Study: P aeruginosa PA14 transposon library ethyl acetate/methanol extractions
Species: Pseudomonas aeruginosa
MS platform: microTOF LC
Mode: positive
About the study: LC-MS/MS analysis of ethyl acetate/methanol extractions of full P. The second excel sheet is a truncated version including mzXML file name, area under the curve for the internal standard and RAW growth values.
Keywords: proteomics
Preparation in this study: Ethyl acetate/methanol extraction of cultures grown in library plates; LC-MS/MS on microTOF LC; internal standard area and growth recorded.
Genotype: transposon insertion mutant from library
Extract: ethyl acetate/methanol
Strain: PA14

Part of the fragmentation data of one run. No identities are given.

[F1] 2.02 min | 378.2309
84.049;4 | 95.066;7 | 107.050;4 | 111.110;6 | 116.073;21 | 119.055;6 | 120.079;4 | 125.076;6 | 131.099;6 | 136.080;100 | 137.084;10 | 138.064;5 | 147.051;6 | 152.087;5 | 175.138;4 | 176.084;5 | 181.135;5 | 184.064;5 | 185.094;4 | 199.115;5 | 208.117;5 | 211.042;5 | 216.110;4 | 219.119;7 | 221.099;14 | 230.114;5 | 233.128;7 | 235.148;37 | 236.158;11 | 244.174;5 | 245.226;5 | 256.135;5 | 269.087;4 | 269.171;7 | 307.129;5 | 312.185;5

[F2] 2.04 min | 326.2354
70.067;18 | 71.073;3 | 72.079;3 | 83.067;3 | 86.100;19 | 98.060;3 | 110.072;2 | 116.075;33 | 117.081;6 | 122.079;3 | 130.057;2 | 155.089;4 | 157.111;3 | 166.121;2 | 167.084;2 | 167.153;4 | 180.108;2 | 181.101;3 | 183.152;9 | 185.168;17 | 187.103;2 | 191.145;2 | 203.118;3 | 208.106;2 | 211.148;6 | 213.127;100 | 214.131;14 | 215.142;3 | 225.113;3 | 226.167;2 | 227.117;2 | 229.164;9 | 236.148;2 | 272.149;3 | 273.143;4 | 295.151;3

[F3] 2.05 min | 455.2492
70.070;8 | 84.050;3 | 86.101;2 | 120.087;2 | 129.101;2 | 136.079;2 | 138.057;2 | 167.090;4 | 169.135;6 | 175.113;2 | 195.081;4 | 197.121;2 | 198.125;4 | 209.100;4 | 211.150;3 | 213.092;5 | 215.144;100 | 216.148;14 | 217.140;2 | 223.071;2 | 226.122;4 | 241.084;3 | 244.136;3 | 245.119;19 | 292.134;3 | 328.144;3 | 343.704;3 | 452.240;2

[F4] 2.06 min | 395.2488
86.097;15 | 110.075;45 | 115.090;14 | 138.067;12 | 138.132;13 | 155.096;78 | 156.098;20 | 165.153;15 | 176.088;14 | 181.103;28 | 187.095;12 | 192.071;14 | 203.090;13 | 208.111;16 | 209.107;12 | 215.137;18 | 217.121;100 | 221.120;11 | 245.086;16 | 248.116;19 | 249.106;68 | 251.109;12 | 256.176;12 | 257.085;12 | 266.125;76 | 294.210;13 | 300.166;14 | 306.248;19 | 314.169;21 | 315.164;19 | 317.141;14 | 327.878;14 | 328.132;13 | 340.133;14 | 345.167;20 | 363.183;14

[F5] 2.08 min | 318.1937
84.082;16 | 98.060;13 | 101.113;8 | 120.085;43 | 125.073;29 | 128.112;9 | 130.069;11 | 137.070;12 | 142.085;9 | 147.115;13 | 148.120;8 | 153.103;41 | 154.110;11 | 158.073;21 | 159.099;12 | 164.123;8 | 173.131;21 | 181.103;25 | 182.070;10 | 184.069;8 | 199.135;9 | 203.123;13 | 217.139;38 | 226.157;12 | 227.120;31 | 228.116;9 | 244.172;68 | 245.136;10 | 253.134;9 | 254.139;17 | 255.116;48 | 256.125;15 | 282.159;9 | 300.174;100 | 301.181;35 | 302.170;12

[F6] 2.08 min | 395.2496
70.068;11 | 110.075;68 | 125.076;9 | 155.097;75 | 164.049;11 | 166.105;7 | 176.085;9 | 181.098;12 | 183.149;16 | 187.147;9 | 199.121;8 | 207.122;9 | 209.084;8 | 209.148;9 | 211.141;12 | 217.123;55 | 218.128;23 | 221.104;27 | 224.082;7 | 227.107;8 | 238.128;16 | 244.179;10 | 245.286;9 | 246.132;9 | 248.118;24 | 249.102;47 | 250.098;8 | 266.133;100 | 267.126;12 | 296.164;11 | 300.158;8 | 314.179;14 | 322.185;12 | 335.197;8 | 345.171;12 | 363.177;14

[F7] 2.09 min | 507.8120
110.075;15 | 116.070;10 | 155.087;11 | 159.091;12 | 171.154;14 | 181.101;13 | 195.128;12 | 198.125;14 | 199.082;10 | 199.145;12 | 209.094;22 | 213.127;33 | 217.120;100 | 235.131;15 | 237.116;11 | 239.150;11 | 246.127;22 | 249.104;21 | 263.137;22 | 266.129;21 | 267.139;13 | 299.161;13 | 300.152;16 | 314.178;46 | 315.178;12 | 327.154;13 | 339.203;11 | 345.172;24 | 346.162;22 | 347.147;16 | 359.142;11 | 363.178;58 | 445.234;11 | 473.225;11 | 474.213;26 | 491.229;13

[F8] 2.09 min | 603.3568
70.067;3 | 72.083;2 | 102.058;2 | 130.055;3 | 136.077;4 | 147.079;9 | 169.138;13 | 187.147;2 | 197.132;14 | 198.132;3 | 203.102;4 | 226.124;3 | 227.107;7 | 228.111;2 | 230.112;3 | 233.132;6 | 243.136;2 | 244.133;100 | 245.135;14 | 261.129;11 | 360.192;10 | 361.193;3 | 407.192;6 | 408.198;4 | 442.221;3 | 457.248;2 | 490.245;3 | 504.250;8 | 505.255;2 | 536.283;3

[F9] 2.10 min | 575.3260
110.078;9 | 120.083;16 | 127.123;6 | 155.080;9 | 167.118;6 | 171.112;6 | 198.128;14 | 201.130;8 | 209.093;6 | 213.110;16 | 214.098;7 | 215.139;50 | 216.146;15 | 217.134;53 | 218.136;14 | 226.118;27 | 229.156;26 | 230.116;100 | 231.120;56 | 232.130;8 | 234.113;8 | 243.141;21 | 244.139;30 | 245.130;34 | 262.117;10 | 294.201;8 | 323.180;10 | 330.184;8 | 331.163;27 | 332.148;7 | 341.192;7 | 348.198;7 | 349.145;8 | 428.213;49 | 429.224;9 | 514.286;10

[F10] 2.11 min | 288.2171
70.067;11 | 72.086;17 | 84.051;3 | 86.099;100 | 87.099;5 | 94.069;5 | 110.072;4 | 111.097;3 | 116.069;4 | 118.091;17 | 143.114;4 | 153.071;5 | 157.103;6 | 167.142;4 | 171.121;3 | 172.125;5 | 175.113;40 | 176.118;4 | 178.128;6 | 187.095;4 | 197.041;3 | 197.154;4 | 199.068;4 | 206.154;3 | 215.137;5 | 217.132;4 | 226.138;2 | 229.158;4 | 243.144;3 | 245.136;4

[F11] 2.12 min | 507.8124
70.071;8 | 110.076;15 | 155.096;20 | 180.114;7 | 181.099;11 | 191.085;18 | 199.113;12 | 208.110;19 | 209.097;10 | 213.126;7 | 217.122;100 | 218.127;12 | 226.121;9 | 235.121;10 | 237.120;9 | 246.130;10 | 266.129;58 | 276.111;8 | 277.124;6 | 286.142;9 | 296.164;10 | 314.177;84 | 315.178;15 | 327.154;11 | 328.190;41 | 345.169;28 | 346.156;22 | 363.180;46 | 364.190;8 | 391.195;7 | 446.222;24 | 448.268;7 | 473.234;18 | 474.212;47 | 476.270;8 | 491.239;22

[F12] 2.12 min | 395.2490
70.067;20 | 86.097;9 | 87.099;9 | 110.074;56 | 111.057;8 | 133.062;9 | 155.095;66 | 167.117;14 | 168.099;10 | 176.082;12 | 183.151;12 | 191.089;8 | 207.130;18 | 208.115;10 | 209.096;8 | 213.122;10 | 217.124;32 | 218.123;11 | 220.127;8 | 227.116;10 | 232.085;9 | 235.116;17 | 249.100;31 | 266.130;100 | 267.127;25 | 269.160;9 | 272.160;10 | 296.158;8 | 314.172;17 | 322.173;10 | 324.164;13 | 325.160;8 | 328.156;9 | 339.214;8 | 345.177;15 | 363.179;12

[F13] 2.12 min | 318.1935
70.063;8 | 81.067;15 | 82.070;8 | 84.082;10 | 102.094;14 | 113.074;8 | 115.045;11 | 120.086;23 | 125.068;10 | 126.061;7 | 128.102;8 | 130.068;23 | 153.107;7 | 154.106;8 | 156.088;13 | 158.095;8 | 159.095;7 | 167.092;7 | 173.138;8 | 175.096;9 | 179.151;7 | 180.082;9 | 183.148;8 | 199.123;10 | 201.784;7 | 215.118;20 | 217.142;9 | 227.122;45 | 228.130;7 | 244.168;26 | 254.127;9 | 255.123;10 | 281.139;7 | 300.173;100 | 301.179;17 | 316.131;12

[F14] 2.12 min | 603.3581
130.055;2 | 136.077;4 | 147.079;15 | 169.137;9 | 197.133;23 | 198.137;2 | 227.104;4 | 233.134;7 | 244.133;100 | 245.137;11 | 261.127;9 | 314.174;2 | 342.183;3 | 360.194;6 | 407.194;7 | 408.202;2 | 457.244;2 | 504.247;7

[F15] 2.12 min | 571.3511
70.067;20 | 85.053;5 | 116.076;5 | 126.061;5 | 133.066;6 | 133.997;5 | 156.082;7 | 169.133;10 | 197.130;12 | 199.185;5 | 211.144;15 | 213.099;15 | 215.144;53 | 216.100;5 | 217.130;8 | 229.139;5 | 230.117;100 | 231.118;11 | 233.110;8 | 243.138;24 | 244.140;6 | 246.142;5 | 261.137;6 | 266.163;7 | 297.125;5 | 305.679;5 | 314.172;6 | 327.151;5 | 328.143;6 | 329.194;8 | 342.202;12 | 350.127;7 | 358.188;5 | 382.186;5 | 404.651;6 | 428.223;6

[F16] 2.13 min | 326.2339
70.073;35 | 72.082;23 | 83.061;13 | 84.050;11 | 86.101;52 | 98.060;11 | 114.100;8 | 116.072;36 | 154.161;7 | 155.168;9 | 168.165;10 | 169.133;11 | 172.046;8 | 174.051;10 | 180.107;13 | 183.152;82 | 185.178;9 | 188.116;10 | 193.079;9 | 194.108;8 | 199.118;13 | 201.133;13 | 207.107;22 | 211.144;11 | 212.149;12 | 213.128;46 | 215.146;33 | 216.138;9 | 227.097;10 | 229.157;100 | 230.167;19 | 254.200;10 | 263.181;8 | 275.842;8 | 276.166;11 | 294.122;8

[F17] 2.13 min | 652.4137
167.116;4 | 169.100;5 | 180.119;6 | 181.093;4 | 207.100;6 | 208.110;15 | 209.109;6 | 211.146;9 | 212.151;6 | 213.131;4 | 217.120;39 | 218.137;5 | 226.127;7 | 227.115;4 | 229.154;6 | 240.932;4 | 276.174;9 | 282.129;8 | 305.167;5 | 314.174;100 | 315.172;16 | 321.197;10 | 322.185;20 | 334.187;4 | 335.692;5 | 339.204;34 | 351.201;8 | 363.188;10 | 391.241;6 | 427.256;8 | 428.707;4 | 436.257;5 | 619.905;5 | 629.688;5 | 634.360;13 | 636.343;6

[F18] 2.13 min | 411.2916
110.072;10 | 115.092;6 | 132.084;5 | 147.059;5 | 160.081;6 | 165.063;5 | 171.152;10 | 197.139;5 | 198.080;7 | 199.050;4 | 199.149;7 | 213.126;100 | 214.121;12 | 215.144;4 | 217.039;7 | 235.169;4 | 238.101;5 | 239.105;5 | 245.136;4 | 256.135;4 | 260.118;4 | 264.154;6 | 265.139;4 | 275.133;6 | 284.090;5 | 293.117;4 | 296.159;5 | 298.181;4 | 300.143;8 | 312.188;4 | 315.157;7 | 355.130;5 | 363.176;4 | 368.137;5 | 381.240;5 | 382.248;5

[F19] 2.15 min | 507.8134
110.075;15 | 126.060;6 | 155.095;24 | 159.099;8 | 181.100;7 | 182.098;8 | 191.083;19 | 195.118;7 | 199.121;7 | 208.113;12 | 209.093;9 | 213.126;14 | 217.122;100 | 218.124;11 | 237.120;14 | 246.129;12 | 248.120;6 | 249.100;10 | 266.128;37 | 272.139;10 | 286.143;8 | 300.152;7 | 314.175;64 | 315.173;10 | 328.688;8 | 345.171;17 | 346.157;21 | 347.158;7 | 363.181;32 | 364.185;6 | 446.218;10 | 473.228;18 | 474.216;21 | 475.220;9 | 476.261;11 | 491.243;14

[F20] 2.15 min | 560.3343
70.067;2 | 86.099;4 | 101.075;2 | 140.074;3 | 168.069;4 | 185.097;5 | 199.111;5 | 203.106;34 | 204.109;4 | 217.123;100 | 218.125;6 | 231.102;53 | 232.099;4 | 245.115;2 | 330.206;6 | 344.182;3

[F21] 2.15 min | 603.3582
125.083;3 | 130.052;5 | 136.077;10 | 147.078;20 | 156.098;4 | 166.064;3 | 169.135;13 | 186.119;3 | 193.097;3 | 197.133;21 | 198.130;5 | 217.119;4 | 227.105;4 | 231.110;3 | 232.122;3 | 233.131;9 | 244.132;100 | 245.133;8 | 246.138;3 | 261.126;20 | 262.130;4 | 314.184;4 | 321.663;3 | 326.174;9 | 327.182;3 | 328.124;4 | 360.197;8 | 362.168;3 | 363.187;3 | 364.160;4 | 373.155;3 | 407.190;6 | 441.240;3 | 457.253;5 | 504.249;7 | 505.245;3

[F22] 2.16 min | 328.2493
70.070;21 | 86.103;15 | 98.066;10 | 110.074;6 | 116.073;13 | 139.017;5 | 160.816;5 | 167.090;6 | 169.128;6 | 170.146;7 | 173.136;6 | 176.070;5 | 180.116;5 | 181.096;5 | 183.152;19 | 185.171;11 | 194.081;5 | 197.130;4 | 198.125;6 | 208.112;6 | 209.093;4 | 212.113;4 | 213.134;4 | 215.146;17 | 215.230;6 | 217.100;6 | 223.071;4 | 228.974;4 | 229.160;100 | 230.162;15 | 231.101;4 | 231.169;6 | 253.184;4 | 276.170;7 | 294.176;5 | 322.178;7

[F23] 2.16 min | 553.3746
70.067;11 | 120.086;5 | 130.053;3 | 147.082;16 | 169.133;6 | 173.127;2 | 180.133;2 | 181.104;3 | 183.152;11 | 184.109;3 | 195.079;5 | 196.063;3 | 201.124;9 | 211.147;24 | 212.108;33 | 213.111;3 | 214.090;3 | 226.120;4 | 227.109;8 | 229.157;12 | 230.114;6 | 231.100;3 | 244.133;100 | 245.133;22 | 249.295;2 | 264.143;3 | 282.226;4 | 310.134;4 | 310.211;5 | 311.145;3 | 325.189;5 | 327.167;14 | 338.137;2 | 343.203;7 | 395.179;2 | 440.247;5

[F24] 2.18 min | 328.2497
70.068;36 | 72.082;3 | 86.098;7 | 98.066;9 | 110.071;5 | 116.078;4 | 129.107;4 | 139.152;3 | 146.024;3 | 150.057;2 | 152.110;3 | 158.095;3 | 169.136;6 | 173.992;3 | 176.058;3 | 180.119;3 | 183.154;15 | 185.172;7 | 191.074;3 | 197.130;3 | 208.104;3 | 209.102;5 | 210.114;2 | 212.155;3 | 213.124;8 | 215.140;16 | 216.135;3 | 218.118;3 | 222.053;3 | 229.155;100 | 230.164;14 | 236.108;3 | 239.154;3 | 251.140;2 | 311.164;3 | 315.021;3

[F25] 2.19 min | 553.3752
70.067;6 | 130.053;4 | 147.080;19 | 148.078;2 | 155.152;2 | 167.161;3 | 169.134;6 | 183.151;11 | 197.132;5 | 198.128;2 | 211.147;41 | 227.106;10 | 229.155;3 | 230.118;3 | 244.134;100 | 245.133;9 | 246.135;5 | 292.203;5 | 294.184;2 | 310.215;5 | 326.184;2 | 343.203;3 | 344.202;3 | 407.260;2 | 440.252;2

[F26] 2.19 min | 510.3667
70.064;4 | 72.083;2 | 110.074;5 | 116.074;6 | 155.098;3 | 156.076;3 | 169.133;3 | 171.152;31 | 191.085;2 | 197.133;5 | 199.146;33 | 200.148;3 | 208.121;4 | 213.127;100 | 214.127;8 | 215.131;5 | 217.123;9 | 235.118;5 | 237.122;3 | 239.135;2 | 249.098;2 | 266.123;4 | 296.194;3 | 298.213;2 | 300.154;3 | 312.196;3 | 314.175;10 | 328.686;3 | 345.171;2 | 346.153;3 | 363.177;7 | 473.219;3 | 474.208;6

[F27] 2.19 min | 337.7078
70.067;23 | 72.084;9 | 84.045;13 | 91.051;8 | 119.053;8 | 120.065;8 | 122.057;8 | 124.129;7 | 129.107;10 | 130.054;11 | 136.079;7 | 143.121;27 | 147.079;26 | 152.110;7 | 164.070;7 | 165.063;8 | 167.092;8 | 171.117;11 | 181.109;7 | 199.108;7 | 218.138;7 | 223.176;7 | 226.147;7 | 227.105;60 | 232.100;6 | 233.126;35 | 234.136;26 | 235.101;7 | 244.128;100 | 245.119;12 | 246.124;9 | 270.144;8 | 271.161;12 | 279.101;10 | 282.177;9 | 305.177;6

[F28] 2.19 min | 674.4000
136.079;2 | 143.120;4 | 147.081;15 | 171.114;3 | 227.104;6 | 233.133;10 | 244.134;100 | 245.135;11 | 246.133;4 | 261.125;8 | 262.133;3 | 268.166;9 | 407.200;3 | 429.217;2 | 504.243;25 | 505.248;4

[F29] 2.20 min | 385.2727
70.065;16 | 72.082;7 | 96.045;7 | 110.074;6 | 111.077;6 | 127.087;25 | 130.057;6 | 147.120;6 | 155.084;44 | 156.082;7 | 170.138;7 | 171.154;7 | 173.101;6 | 181.109;7 | 183.148;18 | 186.093;8 | 189.070;7 | 195.121;7 | 207.129;6 | 211.145;8 | 213.117;8 | 215.033;7 | 215.142;100 | 216.147;14 | 221.152;8 | 237.175;8 | 250.131;8 | 255.139;8 | 259.132;6 | 266.126;9 | 268.178;8 | 272.174;6 | 298.125;6 | 315.141;11 | 346.166;6 | 363.180;6

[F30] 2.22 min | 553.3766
86.099;2 | 130.052;2 | 147.080;12 | 169.138;3 | 183.155;12 | 184.157;2 | 197.131;4 | 211.148;26 | 212.147;5 | 227.107;7 | 244.135;100 | 245.133;10 | 292.205;3 | 310.218;6 | 343.200;3
